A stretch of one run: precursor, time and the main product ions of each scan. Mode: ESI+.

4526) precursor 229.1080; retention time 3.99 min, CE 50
70.065[100]
86.096[2]
116.071[1]

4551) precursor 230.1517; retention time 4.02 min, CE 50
70.065[100]
71.068[48]
86.096[2]
87.100[1]

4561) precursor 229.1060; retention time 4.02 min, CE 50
70.065[100]
86.096[1]

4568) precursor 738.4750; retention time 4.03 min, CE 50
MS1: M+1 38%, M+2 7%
85.113[10]
116.071[28]
171.150[13]
213.124[100]
354.865[10]
513.347[10]
552.810[11]

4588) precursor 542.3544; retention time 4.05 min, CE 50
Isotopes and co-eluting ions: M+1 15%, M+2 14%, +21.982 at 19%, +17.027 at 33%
70.065[100]
185.081[39]
465.418[35]
536.137[38]

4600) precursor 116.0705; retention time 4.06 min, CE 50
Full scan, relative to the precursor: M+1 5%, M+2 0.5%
70.065[100]
116.071[21]

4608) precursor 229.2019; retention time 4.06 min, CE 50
70.065[100]
86.096[1]

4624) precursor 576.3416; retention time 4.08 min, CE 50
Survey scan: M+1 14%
70.065[100]
72.081[23]
229.155[20]
525.380[13]

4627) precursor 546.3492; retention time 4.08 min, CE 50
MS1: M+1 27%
70.065[74]
83.591[14]
86.096[23]
228.427[100]
229.156[21]

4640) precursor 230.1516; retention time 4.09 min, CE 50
70.065[100]
71.068[52]
86.097[1]

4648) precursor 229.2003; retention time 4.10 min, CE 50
70.065[100]

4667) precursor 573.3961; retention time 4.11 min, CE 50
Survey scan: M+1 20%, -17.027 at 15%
70.065[62]
84.080[42]
225.160[100]
242.188[99]
268.298[31]
298.998[39]

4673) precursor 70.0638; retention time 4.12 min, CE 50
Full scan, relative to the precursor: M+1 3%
43.054[1]
68.049[1]
70.065[100]

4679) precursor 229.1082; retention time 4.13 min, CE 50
70.065[100]
86.096[1]

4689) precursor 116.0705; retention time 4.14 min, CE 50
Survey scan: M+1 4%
70.065[100]
116.071[20]

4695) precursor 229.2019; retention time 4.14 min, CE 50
70.065[100]
86.096[1]

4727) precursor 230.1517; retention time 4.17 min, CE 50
70.065[100]
71.068[49]

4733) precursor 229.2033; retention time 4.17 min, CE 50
70.065[100]
86.096[1]

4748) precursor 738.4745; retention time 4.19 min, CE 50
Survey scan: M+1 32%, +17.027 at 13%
96.127[14]
116.071[36]
171.150[17]
213.123[100]

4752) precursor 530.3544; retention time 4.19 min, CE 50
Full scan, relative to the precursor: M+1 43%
70.065[100]
86.096[21]
251.898[18]
442.038[19]

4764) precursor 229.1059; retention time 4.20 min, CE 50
70.065[100]

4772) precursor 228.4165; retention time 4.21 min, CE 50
70.065[100]
86.096[1]

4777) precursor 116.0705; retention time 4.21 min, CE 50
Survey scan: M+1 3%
70.065[100]
116.071[19]

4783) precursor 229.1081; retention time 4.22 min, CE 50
70.065[100]

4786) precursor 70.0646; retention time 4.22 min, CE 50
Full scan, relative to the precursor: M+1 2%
41.038[1]
43.054[1]
68.049[1]
70.065[100]

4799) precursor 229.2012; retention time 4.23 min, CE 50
70.065[100]

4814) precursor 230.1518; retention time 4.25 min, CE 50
70.065[100]
71.068[55]

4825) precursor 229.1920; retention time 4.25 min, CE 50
70.065[100]
86.096[1]

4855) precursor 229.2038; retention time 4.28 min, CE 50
70.065[100]
86.096[1]

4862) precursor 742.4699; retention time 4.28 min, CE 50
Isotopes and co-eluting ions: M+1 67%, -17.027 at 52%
84.206[11]
113.750[10]
136.566[10]
136.619[9]
228.373[39]
228.424[100]
228.474[16]
281.265[12]
590.283[11]

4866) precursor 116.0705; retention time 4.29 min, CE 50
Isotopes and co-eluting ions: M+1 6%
70.065[100]
116.071[20]

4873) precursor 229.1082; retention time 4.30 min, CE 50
70.065[100]
86.096[1]

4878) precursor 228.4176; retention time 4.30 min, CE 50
70.065[100]

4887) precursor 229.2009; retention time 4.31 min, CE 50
70.065[100]
86.096[1]

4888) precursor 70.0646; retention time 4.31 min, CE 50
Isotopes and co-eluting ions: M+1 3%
41.039[1]
43.054[1]
68.049[1]
70.065[100]

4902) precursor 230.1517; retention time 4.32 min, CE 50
70.065[100]
71.068[52]
86.097[1]

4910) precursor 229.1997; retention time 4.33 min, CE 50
70.065[100]
86.097[1]

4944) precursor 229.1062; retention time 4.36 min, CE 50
70.065[100]
86.096[2]

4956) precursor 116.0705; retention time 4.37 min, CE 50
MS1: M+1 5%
70.065[100]
116.071[21]

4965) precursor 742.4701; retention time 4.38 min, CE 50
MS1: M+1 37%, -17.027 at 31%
108.651[77]
109.421[81]
119.562[90]
145.397[82]
228.426[100]
290.988[80]
513.570[92]
662.941[89]

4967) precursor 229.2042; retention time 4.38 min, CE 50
70.065[100]
86.096[1]

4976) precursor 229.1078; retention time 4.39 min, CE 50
70.065[100]
86.097[1]

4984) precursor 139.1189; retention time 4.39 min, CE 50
46.064[9]
47.053[18]
92.110[100]
109.077[11]

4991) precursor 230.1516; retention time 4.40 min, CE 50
70.065[100]
71.068[52]
86.096[1]

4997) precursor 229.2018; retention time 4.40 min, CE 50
70.065[100]
86.096[1]

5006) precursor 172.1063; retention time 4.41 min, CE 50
109.074[15]
111.501[3]
126.101[100]

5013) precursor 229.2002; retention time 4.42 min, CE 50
70.065[100]
86.096[1]

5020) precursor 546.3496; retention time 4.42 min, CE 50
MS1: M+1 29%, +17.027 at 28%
70.065[100]
166.015[12]
229.157[14]
238.213[12]

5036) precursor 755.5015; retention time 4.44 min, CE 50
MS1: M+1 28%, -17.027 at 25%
91.464[22]
228.408[100]
507.528[20]
594.317[19]

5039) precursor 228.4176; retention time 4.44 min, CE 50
70.065[100]
86.096[2]

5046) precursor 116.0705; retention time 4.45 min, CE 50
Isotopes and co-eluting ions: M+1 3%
70.065[100]
116.071[20]

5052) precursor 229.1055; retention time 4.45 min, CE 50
70.065[100]
86.096[2]
116.070[1]

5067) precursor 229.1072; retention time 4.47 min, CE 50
70.065[100]
86.097[2]
116.071[1]

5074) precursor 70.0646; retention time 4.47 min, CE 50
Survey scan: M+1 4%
41.039[1]
43.054[1]
68.049[1]
70.065[100]

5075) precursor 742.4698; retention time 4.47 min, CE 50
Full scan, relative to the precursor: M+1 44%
94.757[17]
105.199[15]
165.141[18]
211.832[16]
228.416[100]
343.387[16]

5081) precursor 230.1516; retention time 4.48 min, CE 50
70.065[100]
71.068[53]
86.097[1]
87.100[1]
116.071[2]

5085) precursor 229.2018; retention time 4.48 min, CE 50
70.065[100]
86.096[2]
116.071[2]

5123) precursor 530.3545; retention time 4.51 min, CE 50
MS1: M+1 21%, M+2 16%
61.565[8]
70.065[63]
86.097[37]
86.582[9]
114.971[8]
228.398[58]
228.431[100]

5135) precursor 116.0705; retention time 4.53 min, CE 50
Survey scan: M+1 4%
70.065[100]
116.071[21]

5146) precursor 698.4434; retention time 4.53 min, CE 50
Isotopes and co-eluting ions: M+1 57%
127.087[100]
155.082[50]
254.153[59]
289.154[44]
575.028[43]
662.557[50]

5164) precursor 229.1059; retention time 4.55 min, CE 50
70.065[100]
86.096[4]
116.071[5]

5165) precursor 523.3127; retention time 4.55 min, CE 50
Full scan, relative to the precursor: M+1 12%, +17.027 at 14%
70.065[95]
110.072[49]
112.102[42]
120.081[100]
441.191[43]

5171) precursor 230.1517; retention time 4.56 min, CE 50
70.065[100]
71.068[53]
86.096[5]
87.100[4]
116.071[4]
117.074[3]

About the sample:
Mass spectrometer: Thermo Orbitrap Exploris 240
Run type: pooled QC
This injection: material: Bacterial cells
Title: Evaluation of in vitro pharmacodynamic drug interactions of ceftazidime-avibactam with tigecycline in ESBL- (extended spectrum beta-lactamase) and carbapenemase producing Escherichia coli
